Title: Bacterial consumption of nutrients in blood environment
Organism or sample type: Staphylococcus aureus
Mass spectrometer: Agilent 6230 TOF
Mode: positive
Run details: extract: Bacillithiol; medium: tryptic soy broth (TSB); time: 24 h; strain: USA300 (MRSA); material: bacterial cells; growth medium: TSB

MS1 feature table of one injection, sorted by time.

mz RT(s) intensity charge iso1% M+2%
325.328 116 5.9e3 - - -
231.128 117 3.9e4 - - -
215.109 117 2.3e4 - - -
266.158 117 1.7e4 - - -
253.121 117 1.5e4 - - -
155.012 117 1.0e4 - - -
209.152 117 9.2e3 - - -
245.133 117 9.1e3 - - -
444.338 117 8.7e3 - - -
284.173 117 8.6e3 - - -
244.143 117 8.5e3 - - -
997.419 117 7.8e3 - - -
55.053 117 7.5e3 - - -
437.226 117 7.4e3 - - -
458.382 117 7.3e3 - - -
436.231 117 7.2e3 - - -
133.120 118 3.4e4 - - -
199.184 118 3.1e4 - - -
265.157 118 2.4e4 - - -
177.151 118 2.0e4 - - -
368.128 118 1.8e4 1 37 -
571.230 118 1.5e4 - - -
174.149 118 1.0e4 - - -
129.057 118 8.2e3 - - -
476.321 118 7.7e3 - - -
390.115 118 6.8e3 - - -
297.294 118 6.4e3 - - -
525.483 118 6.1e3 - - -
629.298 119 3.4e4 1 33 -
487.163 119 3.1e4 1 24 -
220.088 119 2.9e4 - - -
377.243 119 2.8e4 - - -
152.065 119 1.2e4 - - -
293.182 119 1.0e4 - - -
136.126 119 6.5e3 - - -
75.093 120 4.0e4 - - -
320.105 120 2.4e4 - - -
163.130 120 2.2e4 - - -
361.135 120 1.1e4 - - -
473.116 120 1.0e4 - - -
219.063 120 7.5e3 - - -
427.195 120 7.0e3 - - -
307.167 120 6.4e3 - - -
357.147 120 6.3e3 - - -
151.100 121 3.3e4 - - -
297.111 121 2.7e4 - - -
168.126 121 2.5e4 - - -
542.251 121 1.7e4 - - -
371.222 121 1.1e4 - - -
165.070 121 1.0e4 - - -
214.073 121 9.3e3 - - -
124.040 122 4.6e4 - - -
536.217 122 7.2e3 - - -
265.097 123 4.6e4 - - -
113.070 123 2.3e4 - - -
250.120 123 2.0e4 - - -
192.092 123 1.5e4 - - -
90.058 123 1.4e4 - - -
457.200 123 1.3e4 - - -
70.065 123 1.1e4 - - -
400.305 123 9.9e3 - - -
455.220 124 3.3e4 1 30 -
431.314 124 2.5e4 - - -
519.342 124 1.4e4 - - -
284.108 124 1.2e4 - - -
346.275 124 1.1e4 - - -
527.258 124 6.9e3 - - -
561.402 124 6.9e3 - - -
739.452 124 6.6e3 - - -
454.215 124 5.9e3 - - -
103.072 125 3.1e4 - - -
485.182 125 2.2e4 - - -
520.343 125 1.0e4 - - -
441.229 125 8.3e3 - - -
263.188 125 6.3e3 - - -
498.238 125 5.9e3 - - -
417.298 126 1.4e4 - - -
254.114 126 8.5e3 - - -
533.398 126 7.6e3 - - -
465.257 126 7.6e3 - - -
525.238 126 7.6e3 - - -
273.173 126 7.4e3 - - -
274.095 126 7.3e3 - - -
483.263 126 6.9e3 - - -
537.384 127 8.8e3 - - -
264.199 127 7.1e3 - - -
273.169 127 6.6e3 - - -
437.235 127 6.5e3 - - -
413.214 127 5.8e3 - - -
168.069 128 1.8e4 - - -
215.039 128 1.3e4 - - -
258.101 128 1.0e4 - - -
525.242 128 7.7e3 - - -
338.117 129 3.6e4 - - -
287.140 129 2.3e4 - - -
389.267 129 2.0e4 - - -
448.250 129 1.7e4 - - -
360.098 129 1.7e4 - - -
273.084 129 9.9e3 - - -
451.311 129 6.8e3 - - -
558.375 130 1.8e4 - - -
339.126 130 1.7e4 - - -
762.524 130 1.6e4 1 68 -
566.299 130 7.4e3 - - -
56.050 130 6.5e3 - - -
298.099 131 3.4e4 - - -
449.217 131 1.2e4 - - -
188.132 131 1.0e4 - - -
55.053 131 8.8e3 - - -
57.070 131 6.7e3 - - -
212.154 132 5.0e4 - - -
277.122 132 1.5e4 - - -
55.029 132 1.3e4 - - -
356.139 132 9.8e3 - - -
375.251 132 8.8e3 - - -
515.198 132 7.6e3 - - -
526.242 132 7.2e3 - - -
560.418 132 6.7e3 - - -
408.303 132 6.5e3 - - -
268.219 132 6.4e3 - - -
408.256 133 1.5e4 - - -
112.999 134 2.5e4 - - -
264.115 134 1.2e4 - - -
291.209 134 1.1e4 - - -
361.234 134 1.1e4 - - -
388.258 134 8.0e3 - - -
281.105 134 7.5e3 - - -
198.076 135 1.3e4 - - -
256.057 135 1.2e4 - - -
451.300 135 1.1e4 - - -
280.168 135 7.1e3 - - -
177.151 136 2.1e4 - - -
266.117 136 1.9e4 - - -
450.285 136 1.8e4 - - -
266.160 136 1.4e4 - - -
451.204 136 1.1e4 - - -
231.113 136 5.9e3 - - -
171.045 137 2.7e4 - - -
144.137 137 2.0e4 - - -
471.113 137 1.6e4 - - -
471.154 137 1.1e4 - - -
173.086 137 9.2e3 - - -
471.212 137 7.9e3 - - -
397.218 137 7.4e3 - - -
238.098 138 3.2e4 - - -
269.108 138 3.2e4 - - -
511.207 138 2.8e4 1 27 -
163.130 138 2.7e4 - - -
244.195 138 9.1e3 - - -
519.357 138 7.7e3 - - -
518.259 138 7.5e3 - - -
449.200 138 6.4e3 - - -
148.130 139 3.7e4 - - -
423.243 139 1.7e4 1 41 -
587.282 139 8.3e3 - - -
180.054 139 7.9e3 - - -
413.221 139 7.6e3 - - -
297.294 139 7.2e3 - - -
358.228 139 6.3e3 - - -
121.118 140 4.4e4 - - -
98.984 140 3.0e4 - - -
165.115 140 2.7e4 - - -
127.016 140 2.6e4 - - -
325.118 140 1.8e4 - - -
372.256 140 1.7e4 - - -
296.154 140 9.7e3 - - -
826.221 140 9.0e3 - - -
259.192 140 8.8e3 - - -
303.135 140 8.2e3 - - -
377.210 140 8.2e3 - - -
451.212 140 8.2e3 - - -
575.217 140 8.0e3 - - -
571.227 140 7.3e3 - - -
445.340 140 6.1e3 - - -
166.107 140 6.0e3 - - -
175.100 141 3.9e4 - - -
172.134 141 1.8e4 - - -
103.090 141 1.8e4 - - -
217.195 141 8.6e3 - - -
155.118 141 8.4e3 - - -
467.236 141 8.3e3 - - -
311.127 141 7.0e3 - - -
539.509 141 5.9e3 - - -
133.119 142 3.7e4 - - -
165.146 142 1.5e4 - - -
140.105 142 1.3e4 - - -
279.105 142 8.6e3 - - -
397.224 142 8.2e3 - - -
259.195 142 8.1e3 - - -
719.356 142 7.6e3 - - -
273.175 142 6.9e3 - - -
611.632 142 6.2e3 - - -
839.353 142 6.2e3 - - -
562.247 142 6.1e3 - - -
488.350 142 5.9e3 - - -
663.459 143 2.2e4 - - -
227.111 143 1.2e4 - - -
478.212 143 1.1e4 - - -
391.290 143 1.0e4 - - -
1085.470 143 9.2e3 - - -
